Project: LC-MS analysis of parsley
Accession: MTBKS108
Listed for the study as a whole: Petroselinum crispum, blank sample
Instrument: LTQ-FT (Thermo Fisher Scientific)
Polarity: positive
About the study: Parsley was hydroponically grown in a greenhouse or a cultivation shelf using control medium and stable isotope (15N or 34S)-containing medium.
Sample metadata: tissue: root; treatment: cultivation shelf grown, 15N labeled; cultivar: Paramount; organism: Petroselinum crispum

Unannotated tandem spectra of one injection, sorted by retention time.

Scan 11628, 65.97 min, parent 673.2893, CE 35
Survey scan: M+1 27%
m/z,RA
655.525,17.3
641.477,86.1
640.578,15.0
623.329,10.7
597.448,48.0
565.288,8.0
543.333,41.4
525.231,60.8
511.335,80.8
510.547,11.4
507.292,19.8
493.256,100.0
475.286,7.1
433.383,18.5
363.232,7.6
331.177,14.4
313.284,10.7
297.213,8.7

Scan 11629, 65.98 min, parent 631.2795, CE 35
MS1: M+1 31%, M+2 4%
m/z,RA
599.310,100.0
598.598,56.4
567.325,68.5
566.409,10.7

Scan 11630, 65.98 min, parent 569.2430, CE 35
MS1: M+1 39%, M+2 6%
m/z,RA
559.475,6.3
551.364,100.0
550.335,12.0
533.201,7.1
523.376,6.8
493.403,9.1
475.388,14.9
439.270,14.8
438.347,5.7
421.372,39.4
420.218,6.9
405.282,16.7
403.178,20.4
317.343,8.1
293.169,5.6
275.286,11.6
273.223,8.3
181.068,8.0

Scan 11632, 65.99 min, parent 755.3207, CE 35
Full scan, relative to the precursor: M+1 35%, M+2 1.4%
m/z,RA
737.400,4.5
625.358,11.7
607.408,100.0
606.610,16.3
477.332,6.6

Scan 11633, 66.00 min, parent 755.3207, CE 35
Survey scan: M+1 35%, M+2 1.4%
m/z,RA
737.380,4.2
625.316,13.7
608.399,22.2
607.420,100.0
477.341,6.2

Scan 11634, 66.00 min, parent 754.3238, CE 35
m/z,RA
736.584,5.4
624.318,11.6
607.427,28.1
606.424,100.0
605.499,8.4
476.290,4.6

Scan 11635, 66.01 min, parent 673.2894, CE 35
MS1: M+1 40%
m/z,RA
655.484,16.9
641.389,83.2
640.627,15.2
623.231,10.8
597.413,49.8
596.601,7.0
543.452,30.3
542.795,16.0
525.273,62.4
511.275,99.3
507.367,22.0
493.384,100.0
475.343,8.5
433.333,14.0
363.302,5.9
331.248,12.4
313.238,12.3
297.198,9.8

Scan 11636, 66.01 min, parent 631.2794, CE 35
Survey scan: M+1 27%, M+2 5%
m/z,RA
599.245,100.0
598.387,21.4
567.288,54.5
566.500,12.5

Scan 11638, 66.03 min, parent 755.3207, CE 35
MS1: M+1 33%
m/z,RA
625.412,10.1
607.347,100.0
477.301,5.8

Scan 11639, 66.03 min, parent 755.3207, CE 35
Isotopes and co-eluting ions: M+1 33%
m/z,RA
625.315,13.7
608.378,28.0
607.435,100.0
477.327,6.9
383.208,4.3

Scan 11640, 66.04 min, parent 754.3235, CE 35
m/z,RA
624.345,8.0
607.379,26.1
606.364,100.0
477.364,4.2
476.264,4.6

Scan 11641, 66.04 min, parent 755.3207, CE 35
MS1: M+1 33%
m/z,RA
738.420,4.7
626.386,15.0
609.402,19.4
608.468,100.0
607.611,25.9
478.390,6.4

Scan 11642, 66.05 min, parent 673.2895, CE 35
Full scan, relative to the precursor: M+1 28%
m/z,RA
655.397,16.9
654.653,4.8
641.229,97.6
623.472,10.5
597.421,51.4
565.240,8.2
543.357,27.3
525.441,47.6
524.703,13.3
511.211,81.9
507.475,16.0
493.232,100.0
475.336,6.4
433.452,14.6
363.332,7.0
331.218,13.7
313.253,6.9
297.110,11.0

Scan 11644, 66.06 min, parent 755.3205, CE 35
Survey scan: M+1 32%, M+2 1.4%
m/z,RA
737.335,4.0
625.381,9.5
607.329,100.0
477.407,5.4

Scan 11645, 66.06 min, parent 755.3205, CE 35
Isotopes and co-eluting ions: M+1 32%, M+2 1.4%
m/z,RA
625.349,13.1
608.403,28.0
607.387,100.0
477.361,7.5
383.317,4.1

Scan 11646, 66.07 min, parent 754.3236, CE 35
m/z,RA
736.340,4.6
624.347,13.2
607.387,30.5
606.417,100.0
605.661,10.3
477.424,5.2
476.358,4.8
382.314,5.5

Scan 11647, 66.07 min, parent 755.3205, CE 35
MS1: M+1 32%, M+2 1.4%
m/z,RA
738.412,4.6
626.394,13.7
609.400,24.2
608.456,100.0
607.600,25.9
478.351,5.6

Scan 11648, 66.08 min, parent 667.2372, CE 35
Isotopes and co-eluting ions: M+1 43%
m/z,RA
649.635,100.0
648.920,32.4
648.284,36.8
623.437,25.5
622.533,22.2
621.468,13.4
620.503,22.6
605.604,19.4
576.579,15.0
545.744,14.4
537.191,16.0
505.198,76.8
468.766,13.5
455.344,14.2
423.366,12.6
323.213,13.1
283.191,13.1
198.959,17.6

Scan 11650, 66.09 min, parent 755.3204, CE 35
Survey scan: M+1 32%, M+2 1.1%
m/z,RA
625.439,8.5
607.335,100.0
477.270,7.3

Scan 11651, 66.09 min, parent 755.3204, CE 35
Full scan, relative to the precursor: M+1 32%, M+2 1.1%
m/z,RA
626.390,4.3
625.319,13.6
608.425,42.8
607.407,100.0
477.302,7.4
383.224,4.5

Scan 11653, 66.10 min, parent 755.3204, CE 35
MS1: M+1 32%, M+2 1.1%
m/z,RA
738.438,5.0
626.378,13.6
609.426,19.2
608.472,100.0
607.637,25.3
478.383,5.7

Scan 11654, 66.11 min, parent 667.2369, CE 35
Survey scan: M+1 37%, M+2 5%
m/z,RA
649.508,100.0
648.563,63.7
622.182,27.1
607.469,10.0
599.664,16.1
588.599,10.5
586.447,21.0
575.527,10.9
547.343,15.2
536.480,14.5
508.709,14.0
505.248,35.7
493.062,14.6
464.917,10.6
441.434,11.7
373.192,27.4
313.334,10.3
291.345,17.3

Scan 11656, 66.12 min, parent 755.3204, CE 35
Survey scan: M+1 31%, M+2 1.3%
m/z,RA
625.394,9.9
607.297,100.0
477.464,5.6

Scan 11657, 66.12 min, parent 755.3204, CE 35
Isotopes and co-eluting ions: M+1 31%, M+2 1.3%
m/z,RA
737.404,4.0
626.372,4.1
625.285,13.4
608.385,39.6
607.383,100.0
477.328,6.9

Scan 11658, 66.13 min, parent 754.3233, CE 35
m/z,RA
736.528,5.8
624.366,10.4
607.468,28.1
606.464,100.0
605.676,15.7
477.419,4.1
476.355,4.0

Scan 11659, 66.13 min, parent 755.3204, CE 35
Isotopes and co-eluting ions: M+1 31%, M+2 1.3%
m/z,RA
738.415,5.1
626.375,14.0
609.422,20.1
608.453,100.0
607.619,28.3
478.372,5.4

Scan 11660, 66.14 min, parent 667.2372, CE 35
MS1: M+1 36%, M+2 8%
m/z,RA
649.304,39.9
648.442,33.1
644.940,21.0
629.505,14.2
625.588,19.9
622.635,16.5
620.598,17.9
619.276,17.2
606.381,18.8
592.938,14.7
590.789,13.4
570.882,18.9
534.920,24.5
505.072,100.0
479.345,22.3
445.512,13.2
410.211,12.7
397.937,15.0

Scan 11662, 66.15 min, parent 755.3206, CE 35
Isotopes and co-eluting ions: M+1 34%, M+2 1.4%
m/z,RA
737.480,4.2
625.225,14.4
607.410,100.0
606.694,13.6
477.332,6.5

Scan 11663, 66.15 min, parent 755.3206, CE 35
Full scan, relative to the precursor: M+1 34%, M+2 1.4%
m/z,RA
625.344,12.7
608.405,26.9
607.436,100.0
477.359,7.1

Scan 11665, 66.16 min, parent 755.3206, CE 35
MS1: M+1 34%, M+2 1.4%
m/z,RA
738.438,4.5
626.380,14.2
609.416,23.9
608.449,100.0
607.635,30.3
478.379,5.9

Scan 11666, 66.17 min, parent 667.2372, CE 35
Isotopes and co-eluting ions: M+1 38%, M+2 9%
m/z,RA
649.720,83.6
648.454,68.0
631.067,22.9
623.580,15.9
622.403,34.0
605.404,44.6
587.429,18.3
579.708,29.1
577.192,16.5
565.633,16.9
505.311,100.0
504.600,43.8
501.046,14.8
495.534,18.7
473.448,21.1
437.129,18.7
391.280,15.0
287.263,14.1

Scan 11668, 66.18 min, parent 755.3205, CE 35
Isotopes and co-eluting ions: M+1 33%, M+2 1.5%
m/z,RA
625.375,10.1
607.321,100.0
477.377,6.1

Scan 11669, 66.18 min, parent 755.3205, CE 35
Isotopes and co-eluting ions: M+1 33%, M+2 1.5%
m/z,RA
625.337,14.5
608.402,29.3
607.422,100.0
477.384,6.5
383.233,4.1

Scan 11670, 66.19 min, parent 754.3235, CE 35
m/z,RA
736.465,4.1
624.380,10.7
607.475,25.1
606.371,100.0
476.361,4.3

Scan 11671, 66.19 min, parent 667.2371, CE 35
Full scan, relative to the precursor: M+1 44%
m/z,RA
654.955,16.4
649.499,100.0
648.458,76.7
630.454,21.6
621.302,45.3
606.597,32.2
601.815,15.0
575.527,23.9
505.767,15.8
505.096,68.5
473.064,14.9
463.259,14.9
455.100,17.7
433.396,16.2
391.655,16.1
359.294,18.4
334.888,17.6
323.287,15.7

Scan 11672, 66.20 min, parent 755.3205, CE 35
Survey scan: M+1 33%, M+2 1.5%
m/z,RA
738.443,5.3
626.401,14.3
609.421,21.3
608.456,100.0
607.613,28.8
478.358,6.0

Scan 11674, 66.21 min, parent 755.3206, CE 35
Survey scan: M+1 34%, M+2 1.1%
m/z,RA
625.388,7.5
607.317,100.0
477.422,4.9

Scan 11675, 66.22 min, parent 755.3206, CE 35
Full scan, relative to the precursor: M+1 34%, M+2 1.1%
m/z,RA
625.318,13.8
608.416,24.5
607.431,100.0
477.338,7.1

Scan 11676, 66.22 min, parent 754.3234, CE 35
m/z,RA
736.423,5.1
624.324,10.7
607.499,23.9
606.470,100.0
605.708,13.8
477.336,4.8
382.257,4.2

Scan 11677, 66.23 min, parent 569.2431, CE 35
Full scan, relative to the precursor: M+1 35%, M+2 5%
m/z,RA
551.321,64.0
550.374,8.7
525.358,8.9
475.357,10.1
439.323,13.8
438.101,6.0
421.347,22.4
420.420,5.7
405.376,8.0
403.220,11.6
326.990,85.6
317.044,4.8
309.151,100.0
308.158,15.5
291.174,15.9
275.338,6.7
181.108,5.2
179.001,26.3

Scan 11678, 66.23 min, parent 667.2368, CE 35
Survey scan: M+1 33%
m/z,RA
650.066,59.1
649.349,100.0
648.710,79.1
631.493,26.1
623.421,41.4
621.308,19.2
602.846,24.9
577.038,22.6
537.535,27.2
505.243,67.8
501.589,23.4
481.291,59.0
467.045,19.0
451.290,25.2
446.286,22.7
407.168,23.4
273.146,19.8
253.213,20.4

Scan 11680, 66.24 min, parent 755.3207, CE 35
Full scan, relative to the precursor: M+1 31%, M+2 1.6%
m/z,RA
625.213,11.5
607.305,100.0
477.335,6.3

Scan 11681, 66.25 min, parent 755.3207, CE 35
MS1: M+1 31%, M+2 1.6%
m/z,RA
625.319,13.8
608.408,29.8
607.369,100.0
477.362,6.7

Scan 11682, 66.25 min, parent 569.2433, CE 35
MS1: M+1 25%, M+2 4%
m/z,RA
551.342,53.2
550.524,10.5
525.429,11.1
493.305,4.9
475.370,8.8
439.248,13.5
421.292,21.3
405.339,8.8
403.297,10.0
327.012,80.9
317.220,5.0
309.063,100.0
308.232,17.5
291.112,17.7
277.189,5.4
275.206,6.7
180.973,4.2
179.034,25.9

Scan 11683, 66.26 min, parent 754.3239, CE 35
m/z,RA
624.274,9.2
607.393,28.6
606.318,100.0

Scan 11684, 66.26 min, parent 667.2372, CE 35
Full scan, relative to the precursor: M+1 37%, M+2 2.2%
m/z,RA
649.564,100.0
648.391,28.1
635.398,20.2
631.344,17.9
630.360,20.9
629.233,21.3
615.475,11.9
609.466,18.8
608.410,25.3
593.717,14.3
586.738,10.9
527.546,13.4
506.040,18.8
504.963,37.7
495.797,19.2
429.395,10.6
325.343,11.2
295.122,15.8

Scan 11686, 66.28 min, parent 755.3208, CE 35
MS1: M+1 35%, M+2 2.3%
m/z,RA
625.401,10.3
607.403,100.0
606.596,16.4
477.333,6.6

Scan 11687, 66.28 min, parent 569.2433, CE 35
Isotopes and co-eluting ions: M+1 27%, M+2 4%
m/z,RA
551.193,62.3
525.409,14.4
523.312,4.3
493.295,5.1
475.419,7.7
439.247,11.9
421.236,22.8
405.456,8.9
403.344,12.4
327.092,78.3
326.030,8.6
317.210,6.7
309.080,100.0
308.362,22.8
291.186,16.3
275.199,6.8
181.052,4.5
179.009,31.0

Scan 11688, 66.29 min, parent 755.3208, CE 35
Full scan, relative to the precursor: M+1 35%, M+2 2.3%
m/z,RA
737.457,4.0
625.322,14.6
608.431,19.7
607.385,100.0
477.355,6.6
383.184,4.1

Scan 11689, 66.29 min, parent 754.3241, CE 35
m/z,RA
624.334,12.1
607.461,24.5
606.372,100.0
477.256,4.3
476.357,4.2

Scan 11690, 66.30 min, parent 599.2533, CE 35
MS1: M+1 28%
m/z,RA
581.507,9.0
567.265,100.0
566.413,20.4
523.311,9.1
491.368,20.2
469.262,14.8
437.317,44.9
436.679,14.5

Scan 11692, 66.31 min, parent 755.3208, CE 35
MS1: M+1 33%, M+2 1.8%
m/z,RA
625.405,9.3
607.410,100.0
606.593,16.9
477.331,6.5

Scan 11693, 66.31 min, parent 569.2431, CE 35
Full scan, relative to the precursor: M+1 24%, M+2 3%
m/z,RA
551.359,44.5
550.374,5.1
525.508,12.4
475.289,6.5
439.292,8.3
421.300,17.9
405.386,6.6
403.286,9.4
327.149,63.9
326.297,8.9
317.253,4.8
309.010,100.0
291.111,17.7
275.156,4.5
273.302,4.7
178.934,19.7

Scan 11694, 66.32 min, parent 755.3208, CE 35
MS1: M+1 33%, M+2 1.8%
m/z,RA
737.430,4.2
625.315,13.9
608.426,29.9
607.386,100.0
477.330,7.0

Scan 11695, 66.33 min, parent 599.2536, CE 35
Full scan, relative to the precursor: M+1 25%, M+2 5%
m/z,RA
581.361,12.7
567.296,100.0
566.567,22.4
523.425,7.4
491.371,17.4
469.162,19.7
437.271,60.3
436.380,8.7
269.177,5.0

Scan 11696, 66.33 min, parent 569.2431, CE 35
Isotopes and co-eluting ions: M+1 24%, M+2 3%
m/z,RA
552.382,15.5
551.319,50.9
526.328,5.6
525.411,19.0
493.297,4.9
475.398,7.1
439.252,10.9
422.312,4.9
421.290,19.9
405.333,5.9
403.347,10.2
328.202,5.8
327.085,81.6
310.138,7.6
309.074,100.0
291.116,16.6
275.217,5.0
178.972,21.7

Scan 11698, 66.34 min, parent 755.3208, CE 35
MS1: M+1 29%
m/z,RA
737.505,4.4
625.396,11.0
624.702,4.4
607.429,100.0
606.566,19.9
477.454,7.1

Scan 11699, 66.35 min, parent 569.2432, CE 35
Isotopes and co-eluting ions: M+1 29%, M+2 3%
m/z,RA
551.317,42.1
550.589,7.9
525.473,18.1
475.351,5.0
439.261,10.5
438.296,4.0
421.346,17.1
405.328,5.8
403.385,8.5
327.082,67.1
326.224,11.4
309.076,100.0
307.943,10.0
291.215,14.6
277.138,4.5
235.167,4.0
179.063,21.2

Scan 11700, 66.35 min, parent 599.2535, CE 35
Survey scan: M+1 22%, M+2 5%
m/z,RA
581.388,8.4
567.397,100.0
566.561,25.0
523.359,10.9
491.328,19.0
469.240,15.6
451.278,4.2
437.298,59.2
436.494,8.3
269.113,4.3

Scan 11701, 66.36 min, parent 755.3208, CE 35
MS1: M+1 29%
m/z,RA
737.469,4.2
626.414,4.6
625.353,12.9
608.440,39.8
607.392,100.0
477.387,6.2
383.232,4.7

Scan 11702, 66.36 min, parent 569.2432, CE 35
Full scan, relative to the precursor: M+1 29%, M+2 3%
m/z,RA
552.342,15.7
551.305,49.1
526.334,8.2
525.357,27.1
475.290,5.5
439.273,12.2
421.276,15.2
405.342,7.4
403.289,10.9
328.153,4.7
327.094,87.5
310.116,7.4
309.076,100.0
291.169,13.3
277.033,4.9
275.305,4.1
273.194,4.1
179.032,21.4

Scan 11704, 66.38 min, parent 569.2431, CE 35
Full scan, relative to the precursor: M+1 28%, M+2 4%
m/z,RA
551.352,47.1
550.479,8.8
525.382,21.4
493.327,4.3
475.277,6.4
439.295,11.5
438.474,4.5
421.323,13.0
405.389,5.5
403.384,7.7
327.152,68.9
326.096,9.0
317.267,5.1
309.177,100.0
308.235,11.0
291.157,16.2
277.135,4.5
179.059,20.8

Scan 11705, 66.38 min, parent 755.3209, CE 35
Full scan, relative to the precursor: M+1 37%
m/z,RA
625.337,11.7
607.417,100.0
606.572,19.2
477.441,7.2

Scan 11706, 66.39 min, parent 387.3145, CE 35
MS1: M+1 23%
m/z,RA
327.314,100.0
189.127,14.7
177.058,5.5

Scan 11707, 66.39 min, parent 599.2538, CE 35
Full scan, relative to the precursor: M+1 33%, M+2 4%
m/z,RA
581.481,7.2
567.206,100.0
523.295,8.5
491.361,15.8
469.292,12.9
437.283,49.1

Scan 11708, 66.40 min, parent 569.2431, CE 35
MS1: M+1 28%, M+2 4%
m/z,RA
552.356,11.9
551.383,60.1
526.477,11.4
525.344,34.6
493.306,5.8
475.323,8.3
439.221,18.7
421.288,17.6
405.382,5.9
403.294,8.5
328.069,5.4
327.062,87.2
317.347,5.6
310.101,6.3
309.059,100.0
291.196,16.3
277.099,5.9
178.976,21.1

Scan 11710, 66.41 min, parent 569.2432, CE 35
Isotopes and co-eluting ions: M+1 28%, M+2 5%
m/z,RA
551.427,41.9
550.515,5.3
525.499,30.1
493.408,4.8
475.339,5.1
439.312,14.7
438.253,5.1
421.343,16.2
405.359,6.7
403.421,7.8
327.190,72.9
326.085,8.3
309.215,100.0
308.295,11.8
291.238,13.5
277.228,4.1
273.332,4.3
179.140,20.9

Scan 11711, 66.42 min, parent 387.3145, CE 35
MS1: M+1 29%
m/z,RA
327.343,100.0
189.097,13.0
177.135,5.5

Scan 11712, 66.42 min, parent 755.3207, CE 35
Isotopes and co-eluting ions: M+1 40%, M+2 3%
m/z,RA
737.474,4.8
625.478,11.5
607.412,100.0
606.562,19.4
477.355,6.6

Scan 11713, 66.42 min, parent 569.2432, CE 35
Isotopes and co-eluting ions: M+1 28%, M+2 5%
m/z,RA
552.332,12.8
551.309,58.3
526.407,12.4
525.374,39.4
523.288,5.3
493.397,4.8
475.323,8.2
439.240,14.2
422.352,4.7
421.264,19.6
405.312,8.2
403.244,7.7
327.052,94.3
310.192,6.7
309.068,100.0
291.093,15.5
275.294,5.0
179.082,22.7

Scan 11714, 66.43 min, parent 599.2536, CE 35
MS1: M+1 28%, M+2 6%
m/z,RA
581.363,9.5
567.286,100.0
566.412,13.4
523.296,8.7
491.225,20.0
469.293,17.8
437.184,68.0
269.172,4.1

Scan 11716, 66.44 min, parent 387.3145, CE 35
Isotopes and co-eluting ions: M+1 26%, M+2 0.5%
m/z,RA
327.313,100.0
189.064,15.2
177.161,5.9

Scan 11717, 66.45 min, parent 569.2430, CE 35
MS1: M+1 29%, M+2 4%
m/z,RA
551.373,51.1
550.486,6.4
525.389,27.7
524.626,5.3
493.286,5.7
475.359,4.9
439.349,10.0
438.697,6.9
421.344,18.5
405.186,7.0
403.390,7.6
327.085,83.3
326.249,11.4
317.260,4.4
309.212,100.0
291.095,23.1
275.297,5.2
179.100,25.0

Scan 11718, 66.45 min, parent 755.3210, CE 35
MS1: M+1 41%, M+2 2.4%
m/z,RA
737.424,4.0
625.344,10.2
607.420,100.0
606.551,20.2
477.335,6.6
383.280,4.2
